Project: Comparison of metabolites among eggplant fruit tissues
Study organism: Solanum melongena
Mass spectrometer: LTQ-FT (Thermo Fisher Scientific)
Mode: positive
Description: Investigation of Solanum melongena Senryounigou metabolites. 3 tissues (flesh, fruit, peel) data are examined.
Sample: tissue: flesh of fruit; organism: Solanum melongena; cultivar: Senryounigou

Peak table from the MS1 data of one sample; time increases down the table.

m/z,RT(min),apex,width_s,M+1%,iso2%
1123.678,14.75,1.8e3,78,72,-
324.207,14.75,1.2e3,73,-,-
810.984,14.75,5.4e2,119,-,-
1139.571,14.75,4.5e2,18,-,-
1141.618,14.75,4.0e2,33,-,-
391.290,14.79,1.5e3,29,-,-
376.019,14.79,1.2e3,20,-,-
1102.581,14.79,5.7e2,20,-,-
198.185,14.93,9.5e2,41,-,-
1140.616,14.93,4.2e2,45,-,-
552.356,14.98,6.5e2,23,-,-
249.209,14.98,3.3e2,28,-,-
249.206,15.02,1.3e3,141,-,-
1118.637,15.02,9.4e2,45,55,-
377.031,15.02,5.2e2,17,-,-
188.018,15.02,4.1e2,20,-,-
1146.756,15.07,1.9e3,48,-,-
378.016,15.07,1.1e3,74,-,-
1148.763,15.07,6.0e2,23,-,-
224.186,15.12,7.8e2,46,-,-
1118.550,15.12,5.8e2,34,-,-
236.180,15.12,3.6e2,20,-,-
1104.712,15.16,7.9e2,33,-,-
610.247,15.16,5.6e2,67,-,-
380.027,15.16,4.2e2,31,-,-
405.454,15.16,3.3e2,17,-,-
1147.760,15.21,1.3e3,43,-,-
610.235,15.21,6.9e2,88,-,-
235.184,15.26,1.4e3,48,-,-
810.897,15.26,1.1e3,37,-,-
266.234,15.26,6.4e2,31,-,-
379.045,15.30,3.4e2,41,-,-
198.185,15.35,1.0e3,64,-,-
663.240,15.49,1.5e3,16,-,-
1119.694,15.49,1.1e3,113,-,-
308.001,15.49,7.2e2,39,-,-
354.106,15.49,6.4e2,11,-,-
379.029,15.49,4.4e2,107,-,-
810.482,15.49,4.0e2,39,-,-
1494.474,15.54,8.5e2,50,-,-
1139.566,15.54,4.0e2,22,-,-
603.219,15.59,2.4e3,13,-,-
724.210,15.59,1.1e3,16,-,-
661.161,15.63,2.4e3,16,-,-
330.086,15.63,2.2e3,10,-,-
707.182,15.63,1.8e3,16,-,-
1123.709,15.63,6.6e2,22,-,-
391.277,15.63,6.0e2,16,-,-
540.592,15.63,4.1e2,33,-,-
380.038,15.71,1.1e3,70,-,-
448.180,15.81,7.7e2,20,-,-
188.018,15.81,4.2e2,47,-,-
379.039,15.85,1.9e3,96,-,-
610.310,15.90,6.3e2,102,-,-
534.183,15.95,1.5e3,14,-,-
235.143,15.95,1.5e3,14,-,-
376.019,15.95,1.1e3,67,-,-
117.589,16.00,3.9e2,33,-,-
392.287,16.05,7.3e2,50,-,-
626.280,16.05,7.0e2,72,-,-
1103.794,16.05,5.4e2,25,-,-
1057.247,16.14,2.6e3,20,51,-
189.015,16.14,4.5e2,22,-,-
810.349,16.18,9.8e2,334,-,-
391.268,16.18,5.1e2,25,-,-
551.331,16.23,5.0e2,22,-,-
405.454,16.23,4.8e2,17,-,-
540.612,16.27,2.0e3,31,-,-
601.202,16.27,1.3e3,11,-,-
810.394,16.27,1.2e3,144,-,-
552.355,16.27,8.2e2,28,-,-
1103.627,16.27,6.3e2,39,-,-
378.016,16.32,1.4e3,45,-,-
610.212,16.32,7.0e2,37,-,-
756.236,16.37,1.2e3,19,-,-
376.019,16.37,1.2e3,28,-,-
236.184,16.37,9.9e2,17,-,-
377.045,16.37,7.1e2,48,-,-
810.482,16.37,5.9e2,86,-,-
612.209,16.37,5.9e2,42,-,-
1124.708,16.37,5.0e2,14,-,-
551.341,16.37,2.9e2,22,-,-
235.177,16.42,1.4e3,90,-,-
603.170,16.42,6.2e2,19,-,-
324.207,16.46,1.3e3,53,-,-
266.234,16.46,9.3e2,28,-,-
1118.851,16.46,7.4e2,22,-,-
609.319,16.46,5.0e2,47,-,-
551.832,16.46,4.4e2,73,-,-
380.013,16.46,4.1e2,22,-,-
380.047,16.46,3.4e2,22,-,-
188.017,16.51,6.1e2,122,-,-
540.960,16.51,4.6e2,39,-,-
405.197,16.56,8.6e2,124,-,-
235.162,16.56,2.7e2,14,-,-
1139.564,16.60,4.3e2,25,-,-
224.186,16.65,8.3e2,53,-,-
1123.704,16.65,6.9e2,31,-,-
625.249,16.65,4.1e2,22,-,-
198.185,16.69,8.8e2,59,-,-
224.070,16.69,5.5e2,20,-,-
1123.508,16.69,3.5e2,22,-,-
502.255,16.74,2.2e3,19,-,-
1139.700,16.74,7.4e2,79,-,-
502.237,16.74,5.8e2,14,-,-
840.318,16.79,1.6e3,31,-,-
376.019,16.79,1.3e3,20,-,-
811.444,16.79,8.7e2,61,-,-
405.203,16.79,6.6e2,128,-,-
810.327,16.83,1.0e3,156,-,-
1118.642,16.83,1.0e3,106,-,-
378.016,16.88,1.6e3,20,-,-
810.896,16.88,9.1e2,17,-,-
610.247,16.88,4.8e2,31,-,-
540.947,16.93,2.3e3,70,-,-
1118.689,16.93,1.9e3,111,66,-
266.232,16.93,1.3e3,36,-,-
198.185,16.93,9.4e2,44,-,-
1102.539,16.93,5.6e2,56,-,-
810.851,16.98,8.5e2,103,-,-
812.418,16.98,5.5e2,31,-,-
469.364,16.98,4.5e2,36,-,-
1118.813,17.02,1.4e3,101,-,-
308.001,17.02,7.0e2,17,-,-
236.180,17.02,5.6e2,36,-,-
1139.613,17.02,5.4e2,29,-,-
469.354,17.07,1.5e3,33,-,-
811.376,17.07,7.7e2,86,-,-
1102.581,17.07,6.9e2,115,-,-
376.014,17.07,5.2e2,37,-,-
391.269,17.07,3.4e2,37,-,-
611.287,17.12,1.0e3,74,-,-
810.983,17.12,5.2e2,28,-,-
551.352,17.17,2.1e3,80,47,-
405.448,17.17,6.4e2,36,-,-
266.227,17.17,5.1e2,28,-,-
810.441,17.21,1.7e3,649,-,-
1120.731,17.21,1.7e3,170,-,-
378.016,17.21,1.3e3,28,-,-
405.208,17.21,5.2e2,50,-,-
551.330,17.21,4.5e2,22,-,-
811.921,17.26,2.0e3,185,-,-
1119.780,17.26,8.1e2,84,-,-
610.310,17.26,5.6e2,70,-,-
1118.856,17.26,4.5e2,25,-,-
378.029,17.31,8.9e2,187,-,-
294.264,17.35,1.2e3,71,-,-
626.280,17.35,7.4e2,39,-,-
1101.536,17.43,1.2e3,41,-,-
379.038,17.47,2.6e3,51,-,-
372.109,17.47,1.4e3,16,-,-
380.026,17.47,9.4e2,39,-,-
727.262,17.51,2.3e3,23,-,-
1102.640,17.51,1.3e3,23,-,-
177.541,17.51,1.0e3,19,-,-
391.274,17.51,1.0e3,7,-,-
376.053,17.51,7.9e2,74,-,-
726.172,17.55,2.3e3,18,-,-
372.111,17.55,1.9e3,13,-,-
372.122,17.55,1.8e3,23,-,-
363.104,17.55,1.7e3,15,-,-
118.364,17.55,1.2e3,13,-,-
377.032,17.55,5.7e2,80,-,-
178.051,17.59,2.9e3,13,-,-
118.366,17.59,2.7e3,9,-,-
118.366,17.59,2.3e3,11,-,-
236.184,17.59,2.2e3,50,-,-
372.138,17.59,1.8e3,20,-,-
118.365,17.59,1.8e3,16,-,-
118.368,17.59,1.5e3,13,-,-
726.276,17.59,1.5e3,11,-,-
905.220,17.59,1.5e3,13,-,-
1104.706,17.59,1.2e3,36,-,-
118.364,17.59,9.6e2,11,-,-
249.206,17.62,2.0e3,43,-,-
381.036,17.62,1.6e3,36,-,-
355.150,17.62,1.1e3,13,-,-
380.022,17.62,1.0e3,58,-,-
372.134,17.66,2.8e3,20,-,-
177.554,17.66,2.4e3,15,-,-
372.115,17.66,1.6e3,23,-,-
376.019,17.66,1.4e3,34,-,-
355.134,17.66,1.4e3,20,-,-
363.114,17.66,1.1e3,15,-,-
987.966,17.73,1.4e3,36,-,-
378.016,17.73,1.4e3,33,-,-
1118.644,17.77,7.3e2,21,-,-
376.019,17.81,1.4e3,32,-,-
198.185,17.81,1.0e3,17,-,-
690.998,17.85,1.5e3,19,-,-
380.009,17.85,3.8e2,25,-,-
691.164,17.90,1.7e3,32,-,-
1123.702,17.90,1.0e3,11,-,-
540.947,17.94,2.2e3,11,-,-
1118.774,17.94,1.1e3,27,-,-
610.309,17.94,6.8e2,19,-,-
829.197,17.99,2.2e3,35,-,-
380.047,17.99,4.5e2,20,-,-
603.194,18.04,1.9e3,22,-,-
829.595,18.04,1.7e3,38,-,-
